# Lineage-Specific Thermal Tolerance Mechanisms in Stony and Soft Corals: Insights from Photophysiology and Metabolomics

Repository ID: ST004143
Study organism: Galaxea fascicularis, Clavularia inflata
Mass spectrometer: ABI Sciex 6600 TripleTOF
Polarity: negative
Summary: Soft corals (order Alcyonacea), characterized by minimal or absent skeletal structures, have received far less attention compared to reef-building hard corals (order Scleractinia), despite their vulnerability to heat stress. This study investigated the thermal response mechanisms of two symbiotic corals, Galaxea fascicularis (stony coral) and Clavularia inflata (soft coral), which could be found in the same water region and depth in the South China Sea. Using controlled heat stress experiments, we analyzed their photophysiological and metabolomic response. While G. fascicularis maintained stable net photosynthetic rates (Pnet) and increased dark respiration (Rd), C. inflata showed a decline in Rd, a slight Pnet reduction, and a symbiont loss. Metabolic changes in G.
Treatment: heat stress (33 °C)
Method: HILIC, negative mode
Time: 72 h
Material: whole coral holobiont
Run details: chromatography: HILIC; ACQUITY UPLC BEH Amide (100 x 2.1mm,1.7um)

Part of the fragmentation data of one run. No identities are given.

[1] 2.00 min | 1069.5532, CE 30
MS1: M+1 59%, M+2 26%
m/z	RA
1069.5586	1000
1069.6638	5

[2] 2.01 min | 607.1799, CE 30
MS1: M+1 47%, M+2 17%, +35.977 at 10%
m/z	RA
503.1730	27
531.1671	1000
563.1858	69
607.1830	27

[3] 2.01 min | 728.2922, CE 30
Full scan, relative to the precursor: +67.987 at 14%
m/z	RA
555.2820	1000

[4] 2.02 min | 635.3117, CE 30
m/z	RA
196.0388	89
462.3002	1000
608.3445	500
608.3604	125

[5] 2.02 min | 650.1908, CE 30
m/z	RA
148.0077	191
201.1474	1000
328.2322	851

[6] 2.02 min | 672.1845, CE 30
m/z	RA
61.9892	1000
536.1714	929
611.1857	661

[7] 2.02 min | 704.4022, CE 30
m/z	RA
72.9917	63
94.9825	36
143.0331	132
532.1554	340
532.1780	425
546.3287	172
546.3533	86
597.3172	270
608.1824	1000
641.4458	374

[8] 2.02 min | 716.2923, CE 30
m/z	RA
148.0043	388
188.0078	547
253.2175	952
628.4141	1000

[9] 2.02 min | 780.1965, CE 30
m/z	RA
157.9927	324
303.2245	207
331.2621	36
331.2812	72
466.3288	86
531.1599	844
575.1516	237
607.1712	854
607.1956	1000
721.4927	160
728.5659	321
730.5256	161
730.5651	696

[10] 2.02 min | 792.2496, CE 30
m/z	RA
253.2199	51
419.2426	22
531.1658	110
607.1672	249
607.1880	131
607.2199	131
619.3586	53
671.4402	55
671.4688	165
672.4533	28
717.5256	171
718.4961	242
718.5324	1000
730.5219	86
730.5395	144
740.5072	87
742.5237	275
742.5367	58
742.5649	116

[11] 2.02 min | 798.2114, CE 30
m/z	RA
157.9952	130
275.1853	172
607.1743	596
607.2144	128
683.5247	226
718.5549	69
724.5145	1000
724.5408	860
724.5618	209
738.1998	235
742.5508	94
766.5281	144
771.5198	144
780.1611	241

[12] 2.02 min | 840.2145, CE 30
m/z	RA
87.0105	28
531.1669	35
531.1879	53
607.1548	38
607.1821	441
607.2049	113
667.1988	1000
696.4647	80
766.5374	348
780.5316	106
780.5832	117
780.6086	64

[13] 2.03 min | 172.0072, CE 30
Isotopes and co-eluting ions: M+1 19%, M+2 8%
m/z	RA
79.9574	1000
80.9648	28

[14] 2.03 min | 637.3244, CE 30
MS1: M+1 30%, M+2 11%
m/z	RA
462.2995	45
464.3152	1000
555.2817	58
555.3064	37
557.2393	25

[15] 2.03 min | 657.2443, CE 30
m/z	RA
577.2403	1000
657.2408	36

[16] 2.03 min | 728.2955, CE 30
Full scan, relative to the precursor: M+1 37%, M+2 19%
m/z	RA
555.2855	1000
657.4949	99

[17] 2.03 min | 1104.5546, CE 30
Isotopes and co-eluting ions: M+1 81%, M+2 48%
m/z	RA
148.0089	13
172.0104	11
174.0237	80
275.2045	23
397.1310	36
655.3309	155
655.3569	53
673.3340	21
673.3586	39
744.4637	30
931.5346	463
1104.5513	1000

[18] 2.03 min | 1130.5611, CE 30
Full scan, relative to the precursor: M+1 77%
m/z	RA
172.0049	41
174.0205	34
275.1957	34
301.2198	54
397.1414	31
456.2262	22
655.3257	40
655.3460	106
673.3504	81
681.3429	135
699.3320	41
699.3699	55
957.5089	16
957.5587	536
1104.5586	69
1126.9572	17
1130.5687	1000

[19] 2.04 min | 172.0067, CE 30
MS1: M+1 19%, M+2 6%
m/z	RA
79.9571	1000
80.9645	44
156.9850	26

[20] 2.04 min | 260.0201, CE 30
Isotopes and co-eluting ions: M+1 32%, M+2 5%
m/z	RA
61.9893	132
87.0090	1000
157.9938	133

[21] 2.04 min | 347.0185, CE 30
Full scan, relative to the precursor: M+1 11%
m/z	RA
59.0137	54
65.9994	114
79.9584	488
81.9507	335
112.0406	112
112.9866	75
123.0886	195
157.9919	620
159.9886	156
172.0056	716
173.0052	185
174.0014	604
248.9770	1000
267.0728	173

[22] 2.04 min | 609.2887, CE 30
m/z	RA
253.0747	26
436.2841	835
531.1554	63
532.1649	63
533.1692	1000
535.1912	50
565.2009	110

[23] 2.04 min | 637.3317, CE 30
m/z	RA
464.3134	1000
464.3623	52
555.2829	84
557.2266	77
583.2484	35

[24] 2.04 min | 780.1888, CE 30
m/z	RA
61.9883	26
157.9933	152
303.2298	134
464.3111	118
531.1505	51
531.1677	265
563.1946	104
607.1853	1000
730.5748	30
730.6129	89

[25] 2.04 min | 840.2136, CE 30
m/z	RA
157.9912	91
531.1699	56
607.1849	658
607.2422	45
667.2017	1000
667.2356	211
766.4948	34
766.5428	269
780.2009	51
780.5529	68
780.5917	102
780.6058	34

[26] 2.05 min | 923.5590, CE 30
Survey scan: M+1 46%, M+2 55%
m/z	RA
303.2303	37
555.2684	28
750.5469	1000
905.5485	42
923.5562	356

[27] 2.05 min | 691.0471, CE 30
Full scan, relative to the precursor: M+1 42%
m/z	RA
172.0014	24
265.0666	47
345.0219	1000
533.1666	49
609.2502	26
628.3417	27
629.1809	54
631.1689	36
631.1959	20
655.2821	37
655.3167	27

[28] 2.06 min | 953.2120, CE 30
m/z	RA
157.9908	81
275.1957	49
345.0205	1000
345.2131	23
397.1323	89
419.1132	25
573.3913	67
607.1730	50
695.3195	131
778.5636	49
779.5601	49
780.1764	66
780.4855	68
780.5657	97
780.5963	215
878.6529	60
953.2239	127

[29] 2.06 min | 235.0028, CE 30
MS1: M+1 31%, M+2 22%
m/z	RA
61.9891	1000
157.9949	28

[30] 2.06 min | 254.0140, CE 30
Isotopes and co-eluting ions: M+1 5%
m/z	RA
61.9894	1000

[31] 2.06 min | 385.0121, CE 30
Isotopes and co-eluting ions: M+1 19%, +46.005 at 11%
m/z	RA
59.0157	306
79.9550	119
147.9974	215
157.9921	1000
172.0031	87
172.0145	145
187.9994	121
188.0158	182
211.9946	515
354.9686	333

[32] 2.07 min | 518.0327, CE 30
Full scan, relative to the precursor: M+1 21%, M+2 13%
m/z	RA
61.9878	25
79.9559	36
157.9910	239
172.0062	348
250.0355	26
265.0534	59
265.0687	112
345.0205	1000
436.2755	51
492.3013	81

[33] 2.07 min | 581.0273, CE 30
m/z	RA
61.9892	1000
173.0076	74
235.0006	778
345.0183	314

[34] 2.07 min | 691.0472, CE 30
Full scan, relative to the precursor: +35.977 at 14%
m/z	RA
265.0619	37
345.0187	1000
647.2536	87

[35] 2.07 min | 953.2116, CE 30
m/z	RA
157.9932	75
345.0259	1000
345.1167	111
397.1386	119
573.3943	430
695.3168	210
780.2314	111
780.5794	167
780.6130	668
953.2119	431

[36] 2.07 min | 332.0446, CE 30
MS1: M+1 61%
m/z	RA
150.0580	1000
164.0401	523

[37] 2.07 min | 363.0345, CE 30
m/z	RA
79.9568	199
79.9634	35
80.9667	52
102.0181	78
111.0447	20
157.9930	146
172.0066	1000
190.0184	534
248.9753	122

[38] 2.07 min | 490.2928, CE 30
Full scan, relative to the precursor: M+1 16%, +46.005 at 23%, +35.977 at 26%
m/z	RA
78.9584	67
148.0154	42
152.9931	77
196.0309	10
224.0292	93
265.2447	101
419.2454	141
490.2887	1000

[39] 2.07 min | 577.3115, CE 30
m/z	RA
191.0150	18
208.0372	29
253.0892	21
255.2246	16
298.1490	17
299.0416	71
339.0812	286
462.3012	50
486.2284	44
486.2510	7
492.3023	29
503.3767	30
513.2510	64
550.3167	12
577.3047	1000

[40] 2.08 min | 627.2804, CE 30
m/z	RA
225.0075	13
242.0761	11
436.2740	21
553.3201	52
627.2805	1000

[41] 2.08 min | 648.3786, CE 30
m/z	RA
87.0084	477
199.1369	1000
201.1457	670
546.3432	552
627.2693	394

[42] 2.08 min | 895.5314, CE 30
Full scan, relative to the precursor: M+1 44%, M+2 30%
m/z	RA
303.2274	30
722.5086	1000
821.5992	37
895.5379	28

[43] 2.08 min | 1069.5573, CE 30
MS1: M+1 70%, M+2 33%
m/z	RA
1069.5607	1000

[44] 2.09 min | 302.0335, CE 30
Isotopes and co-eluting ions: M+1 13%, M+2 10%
m/z	RA
57.0388	384
59.0153	234
61.9890	1000
129.0193	577

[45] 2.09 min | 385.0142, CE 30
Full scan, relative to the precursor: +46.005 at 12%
m/z	RA
59.0174	432
79.9577	502
80.9635	112
148.0075	874
157.9889	942
157.9979	157
172.0104	82
174.0167	494
190.0191	473
193.0568	347
211.9973	1000
354.9487	353

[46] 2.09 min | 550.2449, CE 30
m/z	RA
339.0847	211
377.2304	1000
465.3181	987

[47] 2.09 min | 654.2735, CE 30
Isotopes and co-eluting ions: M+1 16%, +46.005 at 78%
m/z	RA
462.2876	608
481.2362	655
481.2581	1000
531.1473	290
532.1536	145

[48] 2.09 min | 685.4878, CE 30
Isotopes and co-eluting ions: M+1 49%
m/z	RA
61.9900	20
168.0062	6
577.2471	71
578.2413	299
578.3715	11
579.2309	17
685.4937	1000

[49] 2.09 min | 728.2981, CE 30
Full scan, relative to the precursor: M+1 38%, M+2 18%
m/z	RA
555.2838	1000

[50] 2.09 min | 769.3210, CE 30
m/z	RA
207.9856	50
303.2310	121
327.2248	63
546.3203	122
546.3354	203
607.1954	86
639.2953	44
676.5130	136
683.2958	1000
683.3721	91
750.5474	977
751.2504	48

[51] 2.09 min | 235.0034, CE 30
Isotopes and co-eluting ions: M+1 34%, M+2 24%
m/z	RA
61.9894	1000
157.9844	24
